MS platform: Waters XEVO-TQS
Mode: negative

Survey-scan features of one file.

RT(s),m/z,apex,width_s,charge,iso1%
281,292.808,1.1e7,6,-,-
281,293.320,1.0e7,6,-,-
343,295.113,1.5e7,10,-,-
343,294.985,1.5e7,10,-,-
343,294.792,1.4e7,10,-,-
343,295.049,1.3e7,10,-,-
343,295.305,1.3e7,10,-,-
343,295.177,1.3e7,12,-,-
343,294.857,1.3e7,8,-,-
343,294.921,1.3e7,12,-,-
343,295.241,1.1e7,10,-,-
343,295.369,1.1e7,12,-,-
357,309.327,1.2e7,12,-,-
359,309.199,1.1e7,12,-,-
359,309.135,1.1e7,12,-,-
361,308.815,1.2e7,14,-,-
361,308.943,1.0e7,14,-,-
363,297.610,1.3e8,8,-,-
363,297.674,9.6e7,8,-,-
363,297.930,8.8e7,8,-,-
363,297.738,8.4e7,8,-,-
363,297.866,7.7e7,8,-,-
363,298.890,3.3e7,8,-,-
363,299.083,3.2e7,10,-,-
363,299.403,2.6e7,10,-,-
363,617.158,1.5e7,8,-,-
363,616.966,1.1e7,10,-,-
365,296.906,1.3e8,10,-,-
365,296.841,1.3e8,10,-,-
365,296.777,1.3e8,10,-,-
365,296.713,1.3e8,10,-,-
365,296.649,1.3e8,8,-,-
365,297.290,1.3e8,10,-,-
365,297.354,1.3e8,10,-,-
365,297.226,1.3e8,10,-,-
365,297.162,1.3e8,10,-,-
365,296.970,1.3e8,10,-,-
365,297.482,1.3e8,10,-,-
365,297.546,1.3e8,8,-,-
365,297.098,1.3e8,10,-,-
